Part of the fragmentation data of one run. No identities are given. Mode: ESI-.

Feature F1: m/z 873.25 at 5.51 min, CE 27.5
Peak m/z	abundance
407.23	21
726.54	41
737.53	23
741.67	999
811.61	25
825.68	21

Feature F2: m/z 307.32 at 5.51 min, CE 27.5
Peak m/z	abundance
261.19	24
287.16	34
289.22	999
290.09	182
290.71	21
307.25	22

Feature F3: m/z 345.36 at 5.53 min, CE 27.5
Peak m/z	abundance
313.28	999
314.27	168
327.27	33
331.29	39

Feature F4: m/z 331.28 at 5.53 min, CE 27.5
Peak m/z	abundance
313.35	999
314.29	149
331.30	36

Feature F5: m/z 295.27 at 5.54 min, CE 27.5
Peak m/z	abundance
155.12	95
199.11	81
221.07	82
222.11	80
223.12	70
227.20	58
237.20	132
251.16	204
266.13	185
267.17	121
276.37	101
277.25	999
278.37	360
279.28	80
282.18	89
292.54	83
293.49	88
295.34	588

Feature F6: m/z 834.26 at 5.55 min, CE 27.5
Peak m/z	abundance
255.23	209
391.29	273
392.45	327
474.37	211
553.31	458
686.52	474
699.91	453
700.68	917
701.70	424
711.58	423
712.57	282
713.49	370
741.82	255
742.76	999
743.74	400
770.49	232
772.67	232
776.93	173

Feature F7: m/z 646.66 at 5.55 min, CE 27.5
Peak m/z	abundance
237.28	75
263.23	221
347.43	118
364.40	338
365.46	561
366.38	134
390.45	999
391.44	283
392.45	133
406.42	211
598.75	163
614.62	297
615.84	211
616.74	832
617.72	340
627.58	233
628.51	145
629.67	61

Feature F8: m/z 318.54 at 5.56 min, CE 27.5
Peak m/z	abundance
100.96	30
179.23	31
243.03	21
273.27	34
285.38	65
286.36	36
297.55	112
298.47	999
299.61	219
303.28	86
304.18	34
318.56	25

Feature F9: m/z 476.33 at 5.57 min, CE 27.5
Peak m/z	abundance
279.27	999
280.24	44

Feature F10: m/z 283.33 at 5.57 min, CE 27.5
Peak m/z	abundance
152.92	28
239.06	48
253.21	46
255.15	38
265.17	999
266.18	193
283.18	875

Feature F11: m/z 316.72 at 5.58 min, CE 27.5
Peak m/z	abundance
297.44	999
298.61	92

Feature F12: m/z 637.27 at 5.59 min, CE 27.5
Peak m/z	abundance
317.44	213
318.57	128
353.43	65
375.39	305
376.36	168
377.44	114
417.32	999
418.43	397
419.51	85
505.38	758
579.51	259
580.46	163
581.54	76
587.47	87
588.72	76
603.71	160
605.76	170
617.63	100

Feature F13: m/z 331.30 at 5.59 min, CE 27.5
Peak m/z	abundance
313.33	999
314.30	155
331.31	30

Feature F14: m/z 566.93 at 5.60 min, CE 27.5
Peak m/z	abundance
212.04	135
283.42	135
293.25	145
340.56	144
410.39	150
481.53	203
519.46	259
522.60	615
523.67	449
524.71	241
530.56	138
537.47	213
538.31	194
547.38	444
548.52	166
549.39	999
550.61	140
565.00	142

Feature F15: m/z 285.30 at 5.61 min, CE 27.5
Peak m/z	abundance
187.39	107
266.28	999
267.14	67
268.28	130
285.34	207

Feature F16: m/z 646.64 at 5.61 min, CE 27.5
Peak m/z	abundance
237.32	72
263.28	170
347.42	141
364.42	325
365.37	554
366.38	152
390.44	999
391.43	294
392.40	130
406.39	187
598.66	128
614.69	406
615.77	219
616.67	861
617.76	332
627.55	285
628.63	164
629.70	86

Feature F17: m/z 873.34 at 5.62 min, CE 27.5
Peak m/z	abundance
726.53	461
737.48	26
741.65	999
752.55	65
796.63	36
810.64	25
811.69	59

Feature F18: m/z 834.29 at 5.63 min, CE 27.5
Peak m/z	abundance
303.25	138
391.54	106
392.48	240
474.39	211
686.56	175
699.67	227
700.68	999
701.60	421
702.59	149
711.60	284
712.45	218
713.52	186
741.80	196
742.76	963
743.69	455
744.77	122
770.47	96
772.54	147

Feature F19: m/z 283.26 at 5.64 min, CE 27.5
Peak m/z	abundance
225.06	23
253.02	50
254.12	40
265.11	803
266.37	122
283.24	999

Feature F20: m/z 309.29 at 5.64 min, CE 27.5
Peak m/z	abundance
97.12	82
210.94	50
219.32	30
223.25	21
235.29	44
237.15	54
246.18	43
263.02	78
264.25	37
279.25	49
281.05	79
291.29	999
292.35	179
295.31	24
309.24	199

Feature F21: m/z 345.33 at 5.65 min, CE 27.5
Peak m/z	abundance
313.23	999
314.29	224
327.19	30
331.26	57

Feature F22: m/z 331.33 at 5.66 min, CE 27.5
Peak m/z	abundance
313.29	999
314.25	219
331.24	50

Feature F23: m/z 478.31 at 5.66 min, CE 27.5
Peak m/z	abundance
281.23	999

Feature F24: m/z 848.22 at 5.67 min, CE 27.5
Peak m/z	abundance
406.48	81
662.63	121
663.56	56
664.79	57
685.55	52
686.57	62
700.62	999
711.56	62
726.59	132
785.59	56
786.64	167
787.80	59
797.62	820
798.65	109
808.36	55
810.67	149
811.46	57
828.68	87

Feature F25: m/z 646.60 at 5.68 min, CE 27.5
Peak m/z	abundance
263.26	225
347.40	162
364.32	372
365.38	593
366.44	141
367.38	77
390.45	999
391.48	322
392.42	122
406.48	214
598.57	166
614.64	379
615.73	165
616.63	850
617.68	320
627.57	281
628.65	189
629.76	80

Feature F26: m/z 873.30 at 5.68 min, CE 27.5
Peak m/z	abundance
726.69	61
741.63	999

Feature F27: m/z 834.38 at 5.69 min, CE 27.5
Peak m/z	abundance
392.55	170
474.65	124
686.61	242
687.48	209
699.85	244
700.69	701
701.63	325
702.63	99
711.54	190
712.50	227
713.54	999
714.58	149
741.67	148
742.72	731
743.70	287
757.47	144
771.78	162
772.60	401

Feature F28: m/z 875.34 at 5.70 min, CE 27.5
Peak m/z	abundance
726.61	999
727.66	364
739.60	32
741.62	449
742.73	256
743.78	125
752.64	109
753.66	64
811.67	43
812.65	31

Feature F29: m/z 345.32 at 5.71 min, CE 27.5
Peak m/z	abundance
313.28	999
314.30	199
331.29	51

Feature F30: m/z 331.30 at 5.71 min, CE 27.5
Peak m/z	abundance
313.32	999
314.26	245
331.33	53

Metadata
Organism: Rattus norvegicus
Instrument: Thermo Q Exactive Orbitrap
Study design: Study of cerebral metabolite pools in rat brain after acute cocaine injection and after withdrawal following repeated cocaine, compared with controls.
Material: brain tissue
Method: negative mode, reversed phase C18-PFP
Sample: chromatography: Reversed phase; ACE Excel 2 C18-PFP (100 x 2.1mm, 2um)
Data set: Cocaine administration and withdrawal
Accession: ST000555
